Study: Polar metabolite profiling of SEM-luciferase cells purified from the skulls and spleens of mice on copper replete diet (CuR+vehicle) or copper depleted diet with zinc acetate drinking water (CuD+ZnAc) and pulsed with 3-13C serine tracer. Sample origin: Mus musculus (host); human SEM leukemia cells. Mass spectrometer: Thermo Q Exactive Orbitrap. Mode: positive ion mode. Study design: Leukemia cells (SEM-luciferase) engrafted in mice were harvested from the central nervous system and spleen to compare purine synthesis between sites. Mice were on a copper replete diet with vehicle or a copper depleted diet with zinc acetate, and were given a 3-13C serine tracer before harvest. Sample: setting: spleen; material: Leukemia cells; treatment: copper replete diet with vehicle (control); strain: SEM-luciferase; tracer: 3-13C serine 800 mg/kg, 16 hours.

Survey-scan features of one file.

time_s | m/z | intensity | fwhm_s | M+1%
128 | 500.276 | 3.3e5 | 17 | -
128 | 288.218 | 3.1e5 | 15 | -
128 | 181.108 | 3.1e5 | 9 | -
128 | 150.102 | 3.1e5 | 9 | -
128 | 207.122 | 3.0e5 | 10 | -
128 | 149.081 | 3.0e5 | 9 | -
128 | 220.116 | 2.9e5 | 9 | -
128 | 310.210 | 2.8e5 | 9 | -
128 | 202.108 | 2.8e5 | 9 | -
128 | 186.148 | 2.5e5 | 63 | -
128 | 112.075 | 2.3e5 | 67 | -
128 | 252.151 | 2.1e5 | 5 | -
129 | 192.137 | 5.6e5 | 17 | -
129 | 242.170 | 5.2e5 | 23 | -
129 | 216.156 | 4.5e5 | 10 | -
129 | 544.300 | 4.4e5 | 20 | -
129 | 123.080 | 4.3e5 | 32 | -
129 | 401.324 | 4.3e5 | 17 | -
129 | 233.074 | 3.7e5 | 9 | -
129 | 217.116 | 3.3e5 | 9 | -
129 | 456.254 | 3.1e5 | 6 | -
129 | 181.158 | 2.9e5 | 15 | -
129 | 242.207 | 2.9e5 | 52 | -
129 | 184.169 | 2.9e5 | 23 | -
129 | 373.295 | 2.8e5 | 12 | -
129 | 181.121 | 2.7e5 | 14 | -
129 | 228.155 | 2.7e5 | 16 | -
129 | 460.286 | 2.6e5 | 5 | -
129 | 240.227 | 2.6e5 | 15 | -
129 | 504.307 | 2.6e5 | 7 | -
129 | 297.123 | 2.6e5 | 62 | -
129 | 748.496 | 2.2e5 | 17 | -
129 | 324.276 | 2.1e5 | 27 | -
130 | 219.054 | 4.1e5 | 10 | -
130 | 316.234 | 2.5e5 | 9 | -
131 | 258.162 | 4.4e5 | 22 | -
131 | 371.208 | 4.3e5 | 8 | -
131 | 402.211 | 3.2e5 | 6 | -
131 | 313.955 | 3.1e5 | 6 | -
131 | 303.216 | 2.9e5 | 6 | -
131 | 246.164 | 2.7e5 | 7 | -
131 | 243.200 | 2.6e5 | 13 | -
133 | 238.095 | 5.4e5 | 10 | -
133 | 328.219 | 4.5e5 | 8 | -
133 | 180.101 | 4.3e5 | 23 | -
133 | 308.941 | 4.2e5 | 32 | -
133 | 163.097 | 3.9e5 | 9 | -
133 | 453.318 | 3.5e5 | 8 | -
133 | 238.196 | 3.4e5 | 12 | -
133 | 184.132 | 2.8e5 | 25 | -
133 | 153.090 | 2.6e5 | 18 | -
133 | 506.224 | 2.4e5 | 58 | -
133 | 256.148 | 2.3e5 | 7 | -
133 | 299.150 | 2.2e5 | 62 | -
133 | 103.131 | 2.0e5 | 14 | -
133 | 318.177 | 2.0e5 | 9 | -
133 | 170.153 | 1.8e5 | 13 | -
134 | 288.207 | 5.5e5 | 15 | -
134 | 115.086 | 4.3e5 | 9 | -
134 | 135.101 | 4.2e5 | 21 | -
134 | 165.113 | 4.1e5 | 12 | -
134 | 193.108 | 3.1e5 | 9 | -
134 | 113.070 | 2.9e5 | 10 | -
134 | 194.117 | 2.6e5 | 66 | -
134 | 127.086 | 2.4e5 | 9 | -
135 | 224.080 | 4.8e5 | 16 | -
135 | 245.948 | 2.9e5 | 7 | -
135 | 116.106 | 2.0e5 | 39 | -
136 | 102.054 | 1.8e5 | 6 | -
136 | 136.111 | 1.7e5 | 8 | -
137 | 156.138 | 4.0e5 | 37 | -
137 | 489.060 | 2.4e5 | 13 | -
137 | 855.543 | 2.1e5 | 15 | -
138 | 432.014 | 2.8e5 | 7 | -
138 | 568.958 | 2.3e5 | 16 | -
138 | 152.106 | 2.1e5 | 35 | -
138 | 210.011 | 1.9e5 | 8 | -
138 | 332.229 | 1.8e5 | 9 | -
138 | 138.054 | 1.5e5 | 6 | -
140 | 174.148 | 4.3e5 | 14 | -
140 | 196.096 | 2.7e5 | 25 | -
140 | 838.601 | 2.0e5 | 20 | -
141 | 156.080 | 5.6e5 | 16 | -
141 | 72.080 | 2.9e5 | 53 | -
141 | 710.485 | 1.8e5 | 25 | -
142 | 210.183 | 2.2e5 | 29 | -
142 | 728.525 | 2.2e5 | 60 | -
142 | 84.509 | 2.2e5 | 28 | -
142 | 384.291 | 2.1e5 | 60 | -
142 | 144.138 | 2.0e5 | 15 | -
142 | 186.112 | 2.0e5 | 8 | -
142 | 254.102 | 1.8e5 | 28 | -
142 | 86.951 | 1.6e5 | 9 | -
142 | 805.523 | 1.5e5 | 17 | -
143 | 212.147 | 5.1e5 | 13 | -
143 | 274.266 | 3.4e5 | 27 | -
143 | 114.110 | 2.7e5 | 37 | -
143 | 675.643 | 2.7e5 | 43 | -
143 | 314.169 | 1.9e5 | 17 | -
143 | 813.516 | 1.6e5 | 8 | -
143 | 133.085 | 1.6e5 | 15 | -
143 | 316.198 | 1.4e5 | 10 | -
143 | 371.144 | 1.4e5 | 15 | -
144 | 217.101 | 3.0e5 | 13 | -
144 | 457.295 | 1.8e5 | 21 | -
144 | 217.188 | 1.5e5 | 14 | -
145 | 246.237 | 3.3e5 | 20 | -
145 | 483.034 | 2.8e5 | 22 | -
145 | 474.983 | 2.0e5 | 10 | -
145 | 372.219 | 1.7e5 | 18 | -
145 | 214.142 | 1.6e5 | 12 | -
146 | 426.347 | 2.7e5 | 50 | -
146 | 157.133 | 1.7e5 | 26 | -
148 | 870.967 | 2.9e5 | 9 | -
148 | 718.504 | 2.2e5 | 39 | -
148 | 862.597 | 2.0e5 | 13 | -
148 | 533.317 | 1.7e5 | 17 | -
148 | 125.107 | 1.7e5 | 29 | -
149 | 170.117 | 5.7e5 | 31 | -
149 | 475.045 | 5.2e5 | 18 | -
149 | 514.898 | 4.7e5 | 22 | -
149 | 443.279 | 3.6e5 | 31 | -
149 | 429.264 | 3.4e5 | 29 | -
149 | 176.139 | 3.3e5 | 61 | -
149 | 541.083 | 2.7e5 | 14 | -
149 | 413.371 | 2.7e5 | 52 | -
149 | 150.026 | 2.2e5 | 36 | -
149 | 87.399 | 2.1e5 | 39 | -
149 | 298.174 | 1.7e5 | 17 | -
149 | 484.355 | 1.7e5 | 16 | -
149 | 774.510 | 1.6e5 | 12 | -
149 | 378.150 | 1.6e5 | 9 | -
149 | 736.543 | 1.5e5 | 15 | -
149 | 558.314 | 1.5e5 | 6 | -
149 | 112.050 | 1.5e5 | 13 | -
149 | 72.050 | 1.4e5 | 13 | -
150 | 237.101 | 5.4e5 | 16 | -
150 | 104.107 | 2.5e5 | 55 | -
150 | 250.982 | 2.4e5 | 55 | -
150 | 121.076 | 2.1e5 | 15 | -
150 | 304.200 | 1.8e5 | 22 | -
150 | 98.096 | 1.6e5 | 15 | -
150 | 382.276 | 1.5e5 | 10 | -
151 | 142.122 | 3.5e5 | 38 | -
151 | 152.070 | 2.7e5 | 37 | -
151 | 357.220 | 2.2e5 | 14 | -
151 | 740.431 | 2.0e5 | 6 | -
151 | 181.025 | 2.0e5 | 6 | -
151 | 277.190 | 1.7e5 | 12 | -
151 | 150.127 | 1.6e5 | 31 | -
152 | 89.059 | 2.5e5 | 31 | -
152 | 309.975 | 2.4e5 | 20 | -
152 | 124.075 | 2.2e5 | 13 | -
152 | 234.072 | 2.1e5 | 44 | -
152 | 750.376 | 1.8e5 | 14 | -
152 | 173.132 | 1.8e5 | 37 | -
152 | 512.383 | 1.7e5 | 21 | -
155 | 196.153 | 4.3e5 | 10 | -
155 | 130.086 | 4.1e5 | 15 | -
155 | 258.199 | 1.9e5 | 14 | -
155 | 230.243 | 1.9e5 | 33 | -
155 | 156.101 | 1.8e5 | 64 | -
155 | 180.174 | 1.8e5 | 8 | -
155 | 228.155 | 1.7e5 | 13 | -
155 | 386.307 | 1.5e5 | 7 | -
156 | 284.925 | 5.3e5 | 31 | -
156 | 125.082 | 5.1e5 | 16 | -
156 | 177.112 | 4.5e5 | 8 | -
156 | 207.122 | 3.8e5 | 21 | -
156 | 126.066 | 3.3e5 | 6 | -
156 | 188.127 | 3.1e5 | 32 | -
156 | 173.078 | 2.5e5 | 12 | -
156 | 253.122 | 2.3e5 | 21 | -
156 | 298.085 | 2.0e5 | 8 | -
156 | 240.191 | 1.7e5 | 53 | -
156 | 136.112 | 1.6e5 | 7 | -
157 | 504.857 | 5.1e5 | 15 | -
157 | 367.075 | 2.3e5 | 25 | -
157 | 233.181 | 2.0e5 | 16 | -
157 | 117.138 | 1.9e5 | 25 | -
157 | 411.355 | 1.9e5 | 32 | -
157 | 167.106 | 1.8e5 | 10 | -
157 | 460.045 | 1.7e5 | 7 | -
157 | 145.169 | 1.4e5 | 17 | -
158 | 126.102 | 5.2e5 | 37 | -
158 | 100.075 | 4.4e5 | 16 | -
158 | 234.144 | 1.8e5 | 16 | -
158 | 288.218 | 1.7e5 | 8 | -
159 | 208.152 | 3.7e5 | 18 | -
159 | 517.088 | 2.4e5 | 6 | -
159 | 395.377 | 2.2e5 | 21 | -
159 | 284.187 | 1.5e5 | 13 | -
160 | 246.164 | 4.3e5 | 21 | -
160 | 456.891 | 2.5e5 | 25 | -
160 | 179.063 | 1.6e5 | 13 | -
160 | 537.158 | 1.5e5 | 15 | -
160 | 186.112 | 1.5e5 | 15 | -
160 | 333.286 | 1.3e5 | 13 | -
161 | 723.480 | 2.6e5 | 56 | -
161 | 459.389 | 1.7e5 | 33 | -
161 | 791.534 | 1.7e5 | 9 | -
161 | 429.363 | 1.6e5 | 8 | -
161 | 428.224 | 1.6e5 | 12 | -
161 | 360.221 | 1.5e5 | 18 | -
161 | 781.562 | 1.3e5 | 14 | -
163 | 243.093 | 1.7e5 | 9 | -
164 | 488.859 | 3.0e5 | 12 | -
164 | 134.081 | 2.8e5 | 13 | -
164 | 126.054 | 2.1e5 | 24 | -
164 | 518.223 | 2.1e5 | 40 | -
164 | 89.071 | 1.5e5 | 6 | -
164 | 372.328 | 1.4e5 | 12 | -
165 | 155.081 | 2.5e5 | 24 | -
165 | 184.072 | 1.3e5 | 12 | -
166 | 505.948 | 2.5e5 | 28 | -
167 | 221.107 | 3.8e5 | 20 | -
167 | 294.106 | 2.5e5 | 117 | -
167 | 932.804 | 1.5e5 | 7 | -
167 | 385.029 | 1.5e5 | 10 | -
168 | 498.849 | 4.0e5 | 22 | -
168 | 480.919 | 2.7e5 | 26 | -
168 | 505.381 | 2.3e5 | 10 | -
168 | 489.331 | 2.0e5 | 62 | -
168 | 435.194 | 1.8e5 | 30 | -
168 | 477.350 | 1.6e5 | 10 | -
168 | 502.213 | 1.6e5 | 9 | -
168 | 256.257 | 1.2e5 | 10 | -
170 | 905.866 | 5.3e5 | 15 | 36
170 | 239.135 | 3.6e5 | 48 | -
170 | 104.070 | 2.9e5 | 63 | -
170 | 442.887 | 2.0e5 | 11 | -
170 | 378.150 | 1.8e5 | 14 | -
170 | 445.026 | 1.5e5 | 9 | -
171 | 102.054 | 4.0e5 | 16 | -
171 | 894.823 | 3.2e5 | 11 | -
171 | 324.275 | 2.0e5 | 124 | -
171 | 754.535 | 1.6e5 | 11 | -
172 | 486.975 | 4.5e5 | 25 | -
172 | 204.121 | 3.0e5 | 29 | -
172 | 355.324 | 2.3e5 | 33 | -
172 | 438.195 | 2.1e5 | 47 | -
172 | 450.326 | 2.0e5 | 9 | -
172 | 84.508 | 1.4e5 | 37 | -
173 | 179.092 | 4.6e5 | 11 | -
173 | 193.107 | 4.5e5 | 8 | -
173 | 170.092 | 4.2e5 | 9 | -
173 | 110.071 | 3.8e5 | 17 | -
173 | 175.097 | 3.6e5 | 17 | -
173 | 115.086 | 3.6e5 | 18 | -
173 | 190.107 | 3.2e5 | 23 | -
173 | 156.076 | 3.1e5 | 15 | -
173 | 222.218 | 3.1e5 | 18 | -
173 | 167.092 | 3.0e5 | 11 | -
173 | 138.102 | 3.0e5 | 15 | -
173 | 139.097 | 2.9e5 | 15 | -
173 | 117.065 | 2.7e5 | 11 | -
173 | 145.096 | 2.7e5 | 8 | -
173 | 123.066 | 2.6e5 | 8 | -
173 | 209.100 | 2.6e5 | 23 | -
173 | 267.076 | 2.4e5 | 48 | -
173 | 202.107 | 2.3e5 | 57 | -
173 | 124.039 | 2.1e5 | 29 | -
173 | 188.091 | 2.1e5 | 20 | -
173 | 435.290 | 2.0e5 | 9 | -
173 | 422.955 | 1.9e5 | 17 | -
173 | 231.079 | 1.9e5 | 9 | -
173 | 209.011 | 1.7e5 | 23 | -
174 | 523.921 | 5.2e5 | 17 | -
174 | 614.449 | 2.3e5 | 95 | -
174 | 621.406 | 2.2e5 | 102 | -
174 | 702.506 | 1.9e5 | 54 | -
174 | 396.310 | 1.8e5 | 10 | -
174 | 419.090 | 1.6e5 | 68 | -
174 | 315.110 | 1.6e5 | 9 | -
175 | 150.102 | 3.4e5 | 18 | -
175 | 852.860 | 2.5e5 | 9 | -
175 | 148.096 | 1.8e5 | 15 | -
175 | 454.899 | 1.7e5 | 10 | -
175 | 360.345 | 1.3e5 | 11 | -
176 | 139.050 | 3.5e5 | 22 | -
176 | 428.925 | 2.7e5 | 31 | -
176 | 193.001 | 2.4e5 | 58 | -
176 | 846.412 | 2.0e5 | 24 | -
176 | 752.484 | 2.0e5 | 54 | -
178 | 533.354 | 2.3e5 | 97 | -
178 | 679.397 | 1.5e5 | 20 | -
178 | 791.531 | 1.3e5 | 9 | -
179 | 577.380 | 2.8e5 | 75 | -
179 | 217.101 | 2.7e5 | 10 | -
179 | 696.403 | 2.2e5 | 20 | -
179 | 149.070 | 2.2e5 | 22 | -
179 | 512.382 | 2.0e5 | 32 | -
179 | 362.141 | 1.9e5 | 28 | -
179 | 330.249 | 1.8e5 | 17 | -
179 | 609.354 | 1.8e5 | 15 | -
179 | 448.337 | 1.6e5 | 15 | -
179 | 718.504 | 1.6e5 | 6 | -
179 | 333.286 | 1.6e5 | 79 | -
180 | 650.434 | 4.5e5 | 55 | -
180 | 496.909 | 2.1e5 | 20 | -
180 | 141.065 | 1.8e5 | 28 | -
180 | 740.431 | 1.8e5 | 11 | -
180 | 831.878 | 1.5e5 | 30 | -
180 | 228.227 | 1.5e5 | 33 | -
180 | 200.127 | 1.5e5 | 28 | -
180 | 182.080 | 1.4e5 | 24 | -
181 | 445.910 | 4.1e5 | 20 | -
181 | 477.280 | 2.2e5 | 11 | -
181 | 261.123 | 2.1e5 | 29 | -
181 | 123.080 | 2.0e5 | 18 | -
181 | 137.045 | 1.8e5 | 26 | -
182 | 445.994 | 4.9e5 | 21 | -
182 | 90.547 | 4.3e5 | 38 | -
182 | 412.914 | 4.2e5 | 29 | -
182 | 121.039 | 3.9e5 | 23 | -
182 | 791.936 | 3.7e5 | 16 | -
182 | 127.086 | 3.3e5 | 16 | -
182 | 90.546 | 3.2e5 | 47 | -
182 | 139.086 | 3.0e5 | 16 | -
182 | 146.117 | 2.5e5 | 14 | -
182 | 396.177 | 2.5e5 | 76 | -
182 | 111.493 | 2.4e5 | 37 | -
182 | 521.303 | 2.0e5 | 13 | -
182 | 258.072 | 2.0e5 | 29 | -
182 | 111.055 | 1.8e5 | 41 | -
182 | 90.658 | 1.2e5 | 22 | -
183 | 72.050 | 3.3e5 | 68 | -
183 | 449.955 | 2.7e5 | 30 | -
183 | 869.915 | 2.3e5 | 34 | -
183 | 157.133 | 1.6e5 | 18 | -
184 | 830.876 | 3.0e5 | 40 | -
184 | 72.049 | 2.5e5 | 72 | -
184 | 446.201 | 2.0e5 | 11 | -
184 | 136.111 | 1.6e5 | 71 | -
184 | 184.072 | 1.5e5 | 32 | -
186 | 230.170 | 2.0e5 | 45 | -
188 | 271.037 | 1.7e5 | 5 | -
188 | 131.085 | 1.4e5 | 81 | -
188 | 327.187 | 1.2e5 | 14 | -
189 | 305.145 | 1.5e5 | 13 | -
189 | 484.224 | 1.3e5 | 85 | -
190 | 168.065 | 2.3e5 | 32 | -
190 | 173.132 | 1.4e5 | 145 | -
190 | 135.101 | 1.1e5 | 20 | -
190 | 196.096 | 1.1e5 | 10 | -
190 | 90.658 | 1.1e5 | 24 | -
191 | 197.128 | 1.6e5 | 14 | -
191 | 269.099 | 1.1e5 | 11 | -
192 | 113.070 | 4.1e5 | 36 | -
192 | 446.209 | 1.7e5 | 11 | -
192 | 366.986 | 1.0e5 | 48 | -
192 | 126.054 | 7.7e4 | 7 | -
194 | 234.144 | 1.8e5 | 33 | -
194 | 414.210 | 1.5e5 | 5 | -
194 | 150.127 | 1.5e5 | 100 | -
194 | 222.028 | 1.4e5 | 17 | -
194 | 366.354 | 1.1e5 | 6 | -
194 | 84.508 | 8.4e4 | 9 | -
196 | 235.003 | 1.3e5 | 13 | -
196 | 682.453 | 1.2e5 | 75 | -
197 | 158.117 | 1.2e5 | 24 | -
197 | 277.190 | 1.1e5 | 71 | -
197 | 832.875 | 9.9e4 | 6 | -
197 | 91.713 | 9.1e4 | 21 | -
198 | 186.075 | 1.8e5 | 47 | -
198 | 238.085 | 1.3e5 | 100 | -
198 | 445.700 | 1.3e5 | 6 | -
198 | 421.937 | 1.3e5 | 15 | -
198 | 311.209 | 1.1e5 | 25 | -
198 | 181.158 | 1.0e5 | 13 | -
199 | 421.312 | 1.5e5 | 71 | -
199 | 229.175 | 1.2e5 | 10 | -
199 | 290.231 | 9.8e4 | 11 | -
199 | 213.096 | 9.2e4 | 14 | -
201 | 131.033 | 3.5e5 | 15 | -
201 | 254.102 | 2.6e5 | 128 | -
201 | 100.039 | 1.4e5 | 14 | -
201 | 228.155 | 8.7e4 | 8 | -
202 | 343.097 | 2.5e5 | 29 | -
202 | 239.061 | 1.4e5 | 23 | -
202 | 286.088 | 1.3e5 | 24 | -
202 | 142.086 | 1.0e5 | 6 | -
202 | 326.364 | 9.3e4 | 9 | -
202 | 705.551 | 8.1e4 | 6 | -
203 | 150.026 | 3.1e5 | 113 | -
203 | 123.080 | 1.1e5 | 58 | -
203 | 751.377 | 1.1e5 | 14 | -
203 | 752.373 | 1.1e5 | 10 | -
203 | 295.215 | 1.0e5 | 10 | -
203 | 153.090 | 8.4e4 | 13 | -
204 | 280.153 | 2.4e5 | 140 | -
204 | 336.009 | 2.4e5 | 100 | -
204 | 355.323 | 1.6e5 | 67 | -
204 | 178.158 | 1.4e5 | 53 | -
204 | 208.204 | 1.1e5 | 26 | -
204 | 164.143 | 1.1e5 | 21 | -
204 | 174.127 | 1.1e5 | 21 | -
204 | 313.225 | 1.1e5 | 13 | -
204 | 244.082 | 8.0e4 | 16 | -
205 | 436.907 | 1.9e5 | 46 | -
